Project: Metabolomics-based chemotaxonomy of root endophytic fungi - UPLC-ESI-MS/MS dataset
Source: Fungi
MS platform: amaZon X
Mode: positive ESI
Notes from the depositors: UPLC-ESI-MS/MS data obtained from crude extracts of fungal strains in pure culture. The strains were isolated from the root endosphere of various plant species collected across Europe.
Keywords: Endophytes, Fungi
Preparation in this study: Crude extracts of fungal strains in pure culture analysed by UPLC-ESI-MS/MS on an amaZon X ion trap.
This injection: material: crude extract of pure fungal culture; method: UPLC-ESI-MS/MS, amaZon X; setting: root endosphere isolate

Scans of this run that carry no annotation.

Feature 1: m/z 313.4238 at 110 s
117.053 20.1
156.985 23.0
183.139 24.1
200.008 32.9
211.012 33.2
226.835 33.7
234.053 27.6
239.229 21.1
253.304 21.9
253.991 24.1
256.134 26.2
256.970 32.8
263.837 19.5
271.042 40.5
278.116 21.0
282.097 19.2
286.208 27.9
292.991 29.1
295.205 100.0
296.242 23.4
297.251 20.9
311.850 21.4

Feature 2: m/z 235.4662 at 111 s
122.084 26.8
131.069 28.1
135.078 15.2
135.958 12.0
139.151 41.6
147.074 28.7
150.980 29.4
159.142 100.0
163.023 18.8
165.085 19.5
173.959 13.5
175.082 30.6
176.108 32.2
187.949 13.4
189.063 93.0
189.961 35.5
191.100 51.7
193.081 34.1
193.960 36.1
207.100 32.6
213.022 12.4
217.023 43.9

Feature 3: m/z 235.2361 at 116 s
117.022 23.0
147.180 28.6
149.073 18.8
151.155 33.6
159.091 71.4
161.059 29.0
162.084 27.3
163.084 36.6
164.849 25.1
165.213 21.5
172.990 38.3
175.094 21.3
178.990 22.4
181.897 35.1
185.058 38.9
189.058 100.0
190.021 20.2
191.149 52.8
192.897 22.3
197.834 31.0
205.116 20.6
224.928 31.5

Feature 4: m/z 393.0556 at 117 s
148.993 32.4
157.049 15.4
222.982 12.5
227.136 11.4
266.160 21.7
267.115 22.3
268.114 100.0
269.168 26.9
278.971 13.4
308.144 12.1
323.190 13.4
330.043 23.1
335.160 23.8
355.878 16.1
367.745 12.7
372.067 13.1
373.893 16.3
374.147 15.1
375.044 14.4
375.240 10.3
376.274 22.7
377.132 15.8

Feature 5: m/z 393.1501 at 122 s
113.155 13.0
149.013 44.2
150.959 10.3
154.959 9.3
227.109 18.9
239.209 22.2
265.168 13.2
268.151 100.0
269.099 15.1
278.791 10.3
279.060 14.2
300.773 11.1
304.178 9.3
309.136 29.5
331.056 11.2
335.261 16.0
347.300 15.6
356.035 21.9
356.897 14.1
375.155 13.2
376.197 30.8
379.172 11.3

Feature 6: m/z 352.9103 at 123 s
164.987 22.5
165.187 14.5
178.898 9.8
196.022 10.5
240.147 9.4
251.190 9.5
252.167 9.9
263.036 10.3
264.275 9.3
285.129 11.3
293.073 10.7
307.147 16.7
316.110 29.2
317.038 10.7
323.059 100.0
324.044 10.2
331.778 10.6
334.136 31.4
334.964 50.3
335.146 20.1
336.069 23.0
350.875 14.2

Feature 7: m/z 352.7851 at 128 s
178.991 8.1
195.091 15.3
201.022 9.4
210.866 8.9
214.950 17.9
235.866 9.2
237.104 11.7
243.210 11.6
259.835 8.4
263.897 15.6
269.303 9.4
279.211 12.3
293.991 18.7
306.010 13.9
307.088 39.7
308.216 19.2
323.081 100.0
324.073 19.3
334.091 43.4
334.983 22.9
335.233 8.4
336.171 10.9

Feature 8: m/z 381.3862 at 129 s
188.115 19.6
213.178 19.8
245.961 30.0
268.018 20.9
278.144 32.1
279.022 22.8
295.110 54.0
313.199 20.0
319.070 42.0
334.046 32.0
336.135 28.0
337.149 38.9
339.126 21.9
351.261 29.3
361.707 19.8
363.073 100.0
363.306 25.2
364.154 22.2
365.658 28.0
369.116 20.8
370.022 40.9
378.984 21.0

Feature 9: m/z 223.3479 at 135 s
106.053 3.9
124.959 7.1
133.116 3.2
147.084 8.1
153.053 10.9
160.959 7.8
163.143 1.1
164.986 1.7
172.991 4.2
175.053 6.8
179.210 5.2
181.038 40.9
183.116 3.1
184.115 6.4
193.022 3.9
195.084 8.3
203.132 100.0
203.896 3.5
204.124 40.3
205.005 14.2
206.022 5.4
210.928 5.8

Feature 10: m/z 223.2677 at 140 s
121.084 6.5
121.993 9.3
125.081 4.8
139.084 6.4
145.084 16.1
147.000 8.5
149.052 4.0
162.147 9.0
163.014 12.9
164.926 2.3
175.111 17.6
178.020 3.0
181.006 28.1
181.227 8.5
185.084 3.7
190.993 13.5
193.115 6.0
195.872 15.0
203.199 100.0
203.959 10.0
204.181 5.3
205.085 17.9

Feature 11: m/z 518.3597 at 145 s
223.085 4.3
314.901 5.7
316.982 13.4
319.039 16.8
336.257 5.2
337.945 4.6
394.195 4.6
416.022 5.0
437.156 4.3
439.065 5.5
454.103 34.1
455.049 100.0
456.050 21.4
457.039 96.2
475.132 4.3
481.073 16.9
481.942 4.9
484.044 5.0
499.239 4.9
499.897 7.6
500.299 5.3
501.124 8.8

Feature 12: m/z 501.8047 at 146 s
221.084 12.6
223.080 17.0
301.000 100.0
302.014 11.9
319.950 9.6
320.998 10.8
321.936 8.0
324.251 10.3
337.182 8.1
341.128 8.0
348.112 12.3
349.850 8.2
416.929 10.4
439.058 12.6
453.991 17.2
455.094 9.1
455.870 10.3
457.017 12.3
457.988 11.2
464.029 9.4
467.131 8.1
484.912 13.4
